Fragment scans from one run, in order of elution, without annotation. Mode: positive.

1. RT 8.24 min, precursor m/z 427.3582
69.071:21.8
81.070:50.1
93.070:30.8
95.086:100.0
107.086:61.5
109.102:89.7
111.081:18.1
119.086:26.0
121.101:60.1
123.117:32.8
133.101:35.5
135.117:48.9
137.133:19.1
145.101:20.2
147.117:30.6
149.133:97.4
159.117:26.6
161.132:49.2
163.148:46.0
173.133:30.2
175.148:35.7
177.164:55.1
187.148:21.5
189.164:23.3
229.195:24.8
245.227:23.9
255.211:25.1
273.222:16.9

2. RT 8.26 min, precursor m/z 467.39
57.071:19.2
67.055:26.7
69.070:30.5
71.086:18.1
81.070:53.7
83.086:18.3
89.060:24.2
93.070:22.7
95.086:100.0
97.101:24.2
105.070:22.7
107.086:47.4
109.101:85.0
119.085:39.8
121.101:51.6
123.117:34.4
133.101:31.1
135.117:35.2
137.132:28.7
147.117:30.4
149.132:30.5
159.117:17.1
161.133:31.2
173.132:14.5
189.164:17.2
191.179:28.5
203.179:15.8
217.195:20.6

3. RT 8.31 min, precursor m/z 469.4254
55.055:41.3
57.034:18.6
57.071:81.3
67.055:46.5
69.070:100.0
71.086:54.3
79.055:13.9
81.070:79.4
83.086:92.2
85.102:34.1
93.070:25.9
95.086:85.6
97.065:15.6
97.101:75.1
107.086:26.0
109.101:59.0
110.105:5.3
111.081:9.1
111.117:29.8
121.101:52.2
123.117:23.1
125.133:6.2
135.117:40.4
137.133:8.3
139.111:5.9
149.132:22.2
163.148:8.8
359.366:6.6

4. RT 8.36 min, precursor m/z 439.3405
69.071:4.7
81.071:10.6
93.071:5.5
95.086:21.3
105.070:4.6
107.086:10.6
109.102:16.8
119.086:5.5
121.102:11.7
123.117:11.1
133.102:6.4
135.117:12.3
137.133:5.0
145.102:4.0
147.117:7.4
149.133:12.1
161.133:7.2
163.149:10.9
173.133:5.0
175.149:8.0
177.164:7.1
187.149:5.2
189.164:7.7
191.180:7.3
201.164:4.4
203.180:6.9
215.180:6.2
439.341:100.0

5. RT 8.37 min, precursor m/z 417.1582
57.071:0.9
69.071:0.7
71.086:0.6
81.070:0.8
95.086:0.7
98.097:25.2
109.102:0.8
151.076:1.9
153.055:0.6
182.155:10.7
236.012:3.6
297.281:0.7
311.295:12.0
336.169:0.9
338.184:0.5
400.130:1.0
417.158:100.0

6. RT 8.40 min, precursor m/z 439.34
57.070:5.4
67.055:2.0
69.070:4.1
81.070:7.6
83.086:4.3
89.060:13.0
93.070:4.2
95.086:15.5
107.086:7.8
109.101:16.4
119.086:3.7
121.101:8.1
123.117:5.4
133.086:5.5
133.101:4.9
135.117:5.2
137.133:3.9
145.101:4.1
147.117:4.5
149.132:4.3
159.117:3.2
161.132:3.7
173.132:3.3
175.148:3.6
189.163:3.7
191.179:1.8
301.253:2.0
439.341:100.0

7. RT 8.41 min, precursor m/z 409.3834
57.071:15.0
67.055:12.6
69.070:35.4
81.070:65.8
83.086:27.6
93.070:20.6
95.086:100.0
97.102:13.6
105.070:12.8
107.086:48.4
109.101:77.8
119.086:13.6
121.101:52.4
123.117:45.6
133.101:15.8
135.117:44.7
137.133:37.4
147.117:20.9
149.133:56.4
161.132:20.0
163.148:40.6
175.148:17.4
177.164:20.2
187.148:14.0
189.164:28.6
191.179:27.7
203.180:13.3
217.195:11.2

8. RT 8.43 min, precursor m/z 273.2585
55.055:5.3
57.071:4.3
63.955:12.1
69.071:23.3
81.071:19.3
83.086:9.7
93.070:8.2
95.086:23.6
97.102:5.2
107.086:21.1
109.102:28.1
111.117:4.6
119.086:6.0
121.102:20.1
123.117:10.7
135.117:13.8
147.117:8.8
149.133:33.5
161.133:8.9
163.149:100.0
164.152:5.3
175.149:8.7
177.164:9.9
189.164:6.7
191.180:14.5
203.180:9.8
217.196:9.5
273.259:14.0

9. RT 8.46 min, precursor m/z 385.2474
57.071:5.0
63.994:9.6
71.086:5.7
81.071:2.9
95.086:3.4
102.013:31.8
107.086:2.4
109.102:3.7
118.973:4.9
160.995:73.4
273.121:100.0
274.124:4.5
385.246:31.2

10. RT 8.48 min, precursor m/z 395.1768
57.071:5.1
69.071:4.4
81.071:5.4
83.086:3.2
85.065:2.2
89.061:3.2
93.071:2.4
95.086:4.9
96.082:2.5
97.102:2.0
98.097:100.0
99.101:3.0
107.086:2.1
109.102:2.7
119.086:2.4
133.102:2.4
145.102:3.5
147.117:3.0
159.117:3.4
182.155:16.3
294.091:2.8
311.118:58.4
312.121:3.0
395.177:3.3

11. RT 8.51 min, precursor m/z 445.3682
55.055:9.4
57.071:24.5
67.055:9.1
69.071:38.6
71.086:16.6
81.070:36.9
83.086:28.2
93.070:8.8
95.086:65.8
97.102:20.6
105.070:8.5
107.086:30.6
109.102:65.8
111.081:100.0
111.117:18.9
121.101:30.2
123.117:28.8
135.117:50.4
139.075:19.0
147.117:9.4
149.133:33.5
153.128:9.5
163.148:9.6
165.092:17.4
179.143:10.0
205.195:30.2
385.346:19.1
412.322:8.2

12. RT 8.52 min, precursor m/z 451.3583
63.909:46.3
63.913:53.3
81.071:57.8
89.060:60.0
95.086:85.1
107.086:46.5
109.102:46.8
119.086:72.5
121.102:61.2
123.117:30.7
133.101:55.1
135.117:51.0
145.101:29.4
147.117:37.1
149.133:27.0
159.117:41.0
161.133:34.2
163.149:28.4
173.133:29.9
175.148:46.7
177.164:30.0
187.149:39.1
189.164:91.2
191.179:26.7
201.164:100.0
203.179:54.6
215.181:39.0
391.337:86.5

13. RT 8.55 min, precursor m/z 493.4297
55.055:53.0
57.035:3.1
57.071:53.8
67.055:38.4
69.071:100.0
71.050:3.1
71.087:33.5
79.055:7.2
81.071:59.9
83.087:85.6
84.090:2.7
85.066:3.2
85.102:19.9
93.071:7.5
95.087:72.5
96.090:2.7
97.102:71.8
98.106:2.3
99.082:2.1
107.087:7.5
109.102:40.0
111.118:21.3
121.102:12.5
123.118:14.7
125.134:3.2
135.118:10.5
137.134:5.0
149.134:4.0

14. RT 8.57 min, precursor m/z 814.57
63.950:3.4
81.070:2.3
435.256:2.2
447.218:4.7
461.234:8.8
462.238:6.0
507.279:9.1
508.281:3.9
534.264:25.0
535.271:100.0
536.275:49.9
537.276:4.9

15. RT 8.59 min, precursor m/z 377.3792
55.055:21.7
57.071:40.5
63.923:5.0
63.927:12.0
67.055:19.6
69.070:100.0
71.086:17.7
79.055:4.2
81.070:41.4
83.086:53.3
85.102:12.1
89.060:13.4
93.070:7.6
95.086:39.0
97.065:3.6
97.102:39.6
98.097:4.7
107.086:7.2
109.101:24.1
111.117:13.5
121.101:11.7
123.117:12.8
133.086:4.8
135.117:7.6
149.132:5.6
157.101:4.1
163.148:4.0
252.186:4.6

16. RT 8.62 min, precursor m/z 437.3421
57.071:15.0
67.055:8.7
69.070:23.0
71.050:9.0
71.086:9.4
81.070:49.8
89.060:100.0
93.070:11.1
95.086:58.7
97.102:13.7
107.086:26.0
109.102:39.4
119.086:9.4
121.101:28.9
123.117:22.6
133.086:35.3
133.101:10.1
135.117:35.4
137.133:9.0
147.117:8.5
149.133:23.3
161.133:9.7
197.132:14.6
199.148:28.4
203.179:14.2
205.195:13.9
243.210:8.5
437.338:13.2

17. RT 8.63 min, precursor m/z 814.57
435.254:3.2
447.218:5.5
448.221:2.3
461.235:8.0
462.238:5.3
507.278:9.1
508.280:4.6
534.263:24.1
535.271:100.0
536.274:47.2
537.278:4.3

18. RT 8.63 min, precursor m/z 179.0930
56.014:13.6
68.050:2.8
95.061:24.2
96.056:3.7
97.040:10.9
97.076:3.0
105.070:3.9
110.071:5.4
120.056:4.1
136.087:6.2
137.082:100.0
138.103:3.7
161.082:4.3
161.133:5.4
179.093:14.6

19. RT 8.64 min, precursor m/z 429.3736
55.055:2.8
57.071:25.6
69.070:8.4
71.086:14.7
81.070:8.9
83.086:6.5
85.102:8.9
95.086:15.6
97.102:2.3
107.086:3.1
109.102:9.4
121.102:2.3
149.096:10.3
159.118:2.1
163.112:17.7
164.083:8.2
165.091:100.0
166.094:3.7
175.112:3.6
177.091:14.3
191.107:13.0
205.122:12.7
219.138:6.7
309.280:3.3
311.295:44.1

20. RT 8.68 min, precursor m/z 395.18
55.055:2.2
57.071:5.8
64.077:2.5
69.071:5.7
71.087:3.4
81.071:7.3
83.087:4.8
93.071:2.1
95.087:5.0
97.102:2.6
98.098:100.0
99.101:2.0
107.087:2.7
109.102:4.0
121.103:2.3
133.102:2.4
145.102:4.1
147.118:4.2
159.118:4.4
161.134:2.9
182.156:15.6
311.120:57.0
312.123:3.2
395.177:2.3

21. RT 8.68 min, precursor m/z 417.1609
57.071:0.8
63.933:2.7
63.936:3.2
69.071:0.5
83.087:0.7
95.087:0.5
98.098:23.2
150.068:0.7
151.077:3.2
153.056:2.7
182.156:11.7
191.108:0.8
236.012:2.7
297.280:0.5
311.294:0.6
333.102:0.6
336.172:1.5
400.134:1.7
417.160:100.0

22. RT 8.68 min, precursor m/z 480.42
56.917:5.1
57.071:13.0
69.071:9.2
71.087:9.6
81.071:30.7
87.045:6.9
89.061:40.5
93.071:10.3
95.087:33.5
107.087:12.4
109.103:9.0
119.088:6.9
121.102:10.3
133.103:7.4
135.118:12.2
149.134:5.8
157.102:6.6
159.118:8.1
161.134:6.0
175.150:7.9
187.150:7.1
200.087:5.3
471.003:5.7
480.416:100.0

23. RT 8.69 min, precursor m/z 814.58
435.257:3.0
447.220:5.0
448.222:2.8
461.236:8.5
462.240:6.4
507.281:7.8
508.282:5.2
534.266:23.9
535.273:100.0
536.277:56.0
537.280:5.0
651.541:2.1

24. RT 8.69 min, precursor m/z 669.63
55.055:6.8
57.071:9.0
60.045:100.0
67.055:11.8
69.071:14.3
71.087:6.6
72.045:5.9
79.055:7.2
81.071:18.2
83.087:13.2
90.056:5.8
91.055:7.0
93.071:9.5
95.086:20.9
97.102:9.5
105.071:6.7
107.086:7.9
109.102:10.2
119.086:10.8
121.102:9.2
133.102:9.4
135.118:5.1
250.254:5.7
262.254:49.6
263.260:10.5
280.265:29.8
281.268:8.5
298.276:10.8

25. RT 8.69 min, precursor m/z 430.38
57.071:64.9
69.071:73.7
71.087:64.3
81.071:74.5
83.087:42.3
85.102:42.9
93.071:23.5
95.086:100.0
97.102:41.9
107.086:34.4
109.102:48.2
111.118:30.5
119.087:24.1
121.102:29.7
123.118:24.3
133.102:27.1
135.118:31.5
145.102:27.1
147.118:32.0
149.097:37.9
149.133:23.4
157.102:26.1
159.118:34.2
163.113:27.0
165.092:67.7
175.113:64.5
311.296:34.3
411.365:35.4

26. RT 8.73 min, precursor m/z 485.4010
69.071:13.9
81.071:35.7
83.086:5.3
93.071:16.0
95.086:83.5
97.102:5.1
105.070:11.4
107.086:39.4
109.102:100.0
111.118:4.6
119.086:21.9
121.102:42.2
123.118:27.5
133.102:22.8
135.117:32.3
137.133:5.4
145.102:3.9
147.118:31.4
149.133:25.3
161.133:27.7
163.149:16.6
175.149:16.3
177.164:10.8
189.164:21.5
191.180:23.7
201.164:5.3
203.180:43.9
217.196:13.7

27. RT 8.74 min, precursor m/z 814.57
435.254:2.3
447.220:4.9
448.222:2.5
461.237:8.5
462.241:6.5
507.282:8.3
508.283:3.9
534.267:23.6
535.274:100.0
536.278:47.1
537.280:4.2

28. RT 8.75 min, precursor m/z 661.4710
57.071:22.3
67.055:38.7
69.071:6.9
71.087:15.7
81.071:26.7
83.087:6.7
85.102:22.5
89.061:6.5
93.071:7.1
95.087:31.7
97.102:4.8
109.102:100.0
119.087:8.9
123.118:5.1
137.097:5.9
155.108:19.3
173.119:24.6
177.055:6.1
195.101:56.9
235.131:4.3
262.256:6.2
383.247:16.1
405.227:83.4
406.235:6.6
467.378:15.3
489.359:76.9
490.363:5.2
661.476:60.1

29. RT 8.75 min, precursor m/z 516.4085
61.043:11.5
64.043:100.0
64.047:54.3
65.897:9.2
69.071:21.2
81.071:23.4
93.071:25.5
95.087:47.8
107.086:19.4
109.102:14.9
119.087:11.5
121.102:18.1
133.102:11.5
149.134:11.9
159.118:20.8
237.167:10.9
372.948:12.5
499.813:11.5
500.318:11.3

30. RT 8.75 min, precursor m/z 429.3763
57.071:17.9
69.071:11.5
71.087:15.8
81.071:11.9
83.087:4.9
85.102:8.0
93.071:4.8
95.087:13.9
97.103:3.5
109.102:8.2
123.118:2.4
145.103:4.3
149.097:9.5
159.118:2.3
163.113:15.9
164.085:9.6
165.092:100.0
166.096:4.8
167.072:5.0
175.114:7.0
177.093:10.9
187.114:4.7
191.109:11.8
203.108:2.3
205.124:11.4
219.140:4.6
311.297:13.0
429.374:3.2

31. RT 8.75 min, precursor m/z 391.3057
55.055:7.2
57.071:23.1
64.078:7.7
67.055:5.4
69.071:100.0
71.087:9.1
81.071:12.4
83.087:26.7
89.061:6.6
93.071:4.8
95.087:14.9
97.102:5.2
107.087:5.5
109.102:6.7
121.066:17.9
121.102:6.2
123.118:3.1
133.102:3.2
135.118:3.1
145.103:2.8
147.082:4.1
149.024:28.7
157.066:2.9
171.082:4.8
173.098:4.5
211.113:3.5
251.145:4.3
266.169:4.0

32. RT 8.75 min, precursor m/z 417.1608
57.071:9.3
68.039:1.7
69.071:3.7
71.087:4.5
81.071:3.3
83.087:2.2
85.102:2.3
89.061:2.2
95.086:3.1
97.102:1.6
98.098:23.8
105.083:1.6
123.118:1.8
133.102:2.1
137.061:2.1
150.069:11.6
151.076:22.0
153.056:15.9
182.156:4.4
191.109:4.0
311.298:2.8
319.391:2.0
334.072:1.9
417.160:100.0

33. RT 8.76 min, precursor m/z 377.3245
55.055:11.4
57.071:54.1
64.056:30.0
67.055:12.2
69.071:100.0
71.087:20.8
81.071:41.3
83.087:43.2
85.102:14.6
89.061:44.1
93.071:11.8
95.087:29.2
97.102:15.3
98.097:9.9
107.087:11.6
109.102:19.1
111.118:10.9
121.103:19.8
123.118:11.5
133.087:5.4
135.118:11.4
149.133:16.6
157.102:61.1
159.118:51.6
171.118:10.6
251.181:5.4
253.197:5.4
377.323:33.6

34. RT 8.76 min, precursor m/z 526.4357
57.071:10.1
60.046:3.4
63.994:13.1
63.998:13.7
69.071:4.0
71.087:7.8
81.071:3.0
83.087:2.4
85.102:3.0
87.045:3.2
89.061:100.0
93.071:3.1
95.087:7.4
97.102:2.3
107.087:2.2
109.102:2.3
133.087:38.0
138.092:2.3
156.103:2.0
177.114:2.2

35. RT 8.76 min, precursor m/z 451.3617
57.071:32.1
69.071:32.9
81.071:59.1
83.087:26.3
89.061:100.0
93.071:39.7
95.087:97.2
105.071:22.8
107.087:48.7
109.102:55.6
119.087:40.5
121.102:65.0
123.118:27.5
133.087:35.0
133.102:29.8
135.118:42.2
147.118:39.2
149.134:41.7
159.118:30.5
173.134:22.3
175.150:38.1
177.165:23.7
187.150:25.6
189.165:46.8
201.165:33.2
203.182:25.2
215.182:26.5
391.339:33.2

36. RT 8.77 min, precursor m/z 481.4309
55.055:42.9
57.071:42.4
67.055:26.4
69.071:100.0
71.087:25.4
81.071:61.5
83.087:86.2
85.102:13.8
89.061:66.8
93.071:17.1
95.087:61.8
97.066:11.4
97.102:82.4
107.087:20.7
109.102:39.9
111.081:6.4
111.118:34.0
119.087:8.9
121.102:27.7
123.118:16.9
125.097:7.4
133.087:18.4
133.102:7.4
135.118:26.4
137.134:6.4
147.118:8.8
149.134:12.3
161.134:7.7

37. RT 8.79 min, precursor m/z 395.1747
57.071:4.7
69.071:3.5
71.087:2.6
81.071:5.0
83.087:2.2
85.066:2.8
89.061:4.2
95.087:4.4
96.082:2.4
98.098:100.0
99.101:2.3
109.102:2.6
121.102:2.0
135.118:2.4
145.103:2.6
147.118:2.8
159.118:3.1
182.155:17.3
294.094:2.1
311.120:54.0
312.122:3.0
395.176:3.2

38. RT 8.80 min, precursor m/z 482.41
55.055:12.9
57.071:17.8
64.042:12.6
64.045:5.5
67.055:8.9
69.071:29.7
71.087:12.4
79.055:2.5
81.071:22.1
83.087:24.5
85.102:7.9
87.046:2.5
89.061:100.0
93.071:3.0
95.087:18.5
97.102:20.8
107.087:9.4
109.102:12.8
111.118:8.1
121.102:11.8
123.118:4.8
133.087:36.2
135.118:7.2
137.134:2.3
149.133:5.2
161.133:2.6
177.113:4.5
439.846:2.5

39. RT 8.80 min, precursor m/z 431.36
55.055:4.6
57.071:34.9
69.071:20.5
71.087:27.5
81.071:15.4
83.087:14.7
85.102:16.0
95.087:13.7
97.102:8.1
107.087:8.8
109.102:10.6
135.118:4.5
137.061:7.3
151.077:28.5
164.085:18.5
165.056:10.1
165.092:70.8
166.096:18.2
167.072:100.0
177.093:9.1
179.072:4.3
179.108:7.4
189.093:10.2
191.107:4.6
193.087:12.9
205.124:9.0
207.104:11.6
311.296:16.8

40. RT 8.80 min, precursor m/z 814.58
69.071:2.1
81.071:3.5
95.086:3.3
107.086:2.5
109.102:2.1
121.102:2.1
435.257:3.2
447.221:5.2
448.221:3.6
461.234:8.3
462.239:5.9
507.279:7.5
508.281:4.4
534.264:24.5
535.272:100.0
536.275:52.7
537.278:4.6
651.538:2.0

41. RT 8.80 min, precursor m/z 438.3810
57.071:17.6
66.038:5.2
67.055:2.2
69.071:3.9
71.086:9.9
81.071:4.0
83.086:2.6
85.102:4.4
89.060:100.0
90.064:2.2
93.071:3.8
95.086:8.0
107.086:3.7
109.102:3.5
119.086:4.4
121.101:2.8
123.117:2.4
133.086:41.6
149.132:2.2
151.097:2.8
161.132:3.2
173.021:2.1
271.284:2.0

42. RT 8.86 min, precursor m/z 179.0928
56.014:14.8
68.050:5.7
85.065:2.6
95.061:26.4
96.056:3.1
97.040:12.5
105.070:5.4
110.072:6.6
120.056:4.4
136.087:7.6
137.082:100.0
138.102:3.8
161.082:4.4
161.132:4.2
162.102:2.9
179.093:14.6

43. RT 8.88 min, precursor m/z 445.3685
55.055:25.2
57.071:74.1
67.055:19.1
69.070:96.4
71.086:49.6
81.071:58.9
83.086:62.9
85.102:10.9
93.070:27.0
95.086:62.7
97.102:44.3
107.086:31.4
109.101:34.8
111.117:25.4
121.101:30.5
123.117:21.2
135.117:23.6
137.060:10.6
139.075:100.0
149.096:11.6
149.133:17.3
151.075:28.8
163.147:9.2
165.055:30.9
165.091:36.2
177.091:83.7
179.070:29.2
203.107:21.3

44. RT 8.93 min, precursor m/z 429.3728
57.071:19.0
67.055:2.4
69.070:5.6
71.086:15.4
81.070:6.1
83.086:5.6
85.102:7.9
95.086:7.8
97.102:3.7
109.101:5.7
137.096:2.8
149.096:11.4
159.117:2.8
163.112:15.6
164.083:7.5
165.091:100.0
166.094:5.4
173.096:2.8
175.112:4.6
177.091:12.6
187.112:3.1
191.106:14.6
201.127:4.0
205.122:13.2
219.138:6.2
311.294:3.7

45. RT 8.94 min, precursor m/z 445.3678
55.055:27.0
57.071:63.0
67.055:10.0
69.071:81.5
71.086:49.0
81.070:67.0
83.086:67.9
85.102:31.0
93.070:32.9
95.086:66.8
97.102:51.7
107.086:31.2
109.101:39.9
111.081:7.7
111.117:18.3
121.101:28.2
123.117:21.0
135.117:20.4
137.132:8.4
139.075:100.0
149.133:23.5
151.076:26.2
163.148:9.5
165.054:26.8
165.091:52.0
177.091:16.8
203.106:21.8
217.122:9.0

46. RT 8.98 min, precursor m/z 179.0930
56.014:20.9
68.050:4.3
95.061:27.0
96.056:2.3
97.040:14.9
105.070:4.0
110.072:8.1
120.056:2.1
136.087:7.9
137.082:100.0
138.086:2.1
138.103:3.9
161.082:4.0
161.133:4.8
162.102:5.0
179.093:14.1

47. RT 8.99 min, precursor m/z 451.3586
63.996:16.2
64.000:21.0
69.071:11.5
81.071:29.5
89.060:26.7
93.070:12.2
95.086:31.4
105.070:13.4
107.086:24.0
109.102:20.6
119.086:28.7
121.101:28.1
123.117:17.5
133.102:26.6
135.117:19.7
145.101:16.3
147.117:22.3
149.133:15.1
159.117:15.1
161.133:14.7
173.133:11.5
175.148:24.8
177.164:18.6
189.164:100.0
201.164:42.5
203.180:39.2
215.180:28.4
391.336:37.0

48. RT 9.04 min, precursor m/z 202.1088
79.029:4.2
93.045:5.0
120.056:14.3
121.064:5.5
134.071:4.5
145.101:3.0
161.082:100.0
162.087:4.2
175.098:3.2
179.093:6.0
202.109:14.6

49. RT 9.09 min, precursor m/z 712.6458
55.055:11.1
57.071:15.3
60.045:100.0
67.055:23.9
69.070:18.0
71.086:10.6
79.055:12.7
81.070:41.8
83.086:18.2
85.102:8.5
91.055:9.9
93.070:15.5
95.086:44.3
97.101:18.7
105.070:9.5
107.086:9.8
109.101:23.5
119.086:12.9
121.101:15.4
123.117:11.0
133.101:13.8
135.117:10.8
147.116:8.1
245.226:7.6
250.253:12.1
262.253:71.1
280.263:39.0
298.273:11.3

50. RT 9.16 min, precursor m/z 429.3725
55.055:3.0
57.071:19.3
69.071:5.9
71.086:15.6
81.070:5.7
83.086:3.9
85.102:8.1
95.086:6.7
97.102:2.4
109.102:3.7
123.117:2.3
137.096:3.6
139.075:2.6
149.096:11.5
159.117:2.4
163.112:16.2
164.083:7.3
165.091:100.0
166.094:7.0
173.133:2.3
175.112:5.2
177.091:13.7
177.127:2.6
187.112:3.3
191.107:14.5
205.122:14.3
219.138:6.1
233.153:2.6

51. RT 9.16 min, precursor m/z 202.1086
68.050:2.6
79.030:4.6
93.045:6.3
119.061:2.2
120.056:14.9
121.064:4.5
134.071:3.2
145.101:2.5
159.117:2.9
161.082:100.0
162.086:3.0
179.093:5.9
202.109:12.2

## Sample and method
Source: Euphorbiaceae
MS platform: Q-Exactive Plus
Preparation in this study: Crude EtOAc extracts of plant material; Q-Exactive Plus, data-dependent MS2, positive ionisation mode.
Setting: New Caledonia
Material: plant crude extract
Extract: ethyl acetate
Method: Q-Exactive Plus, ddMS2, positive mode
Title: New Caledonian Euphorbiaceae part1
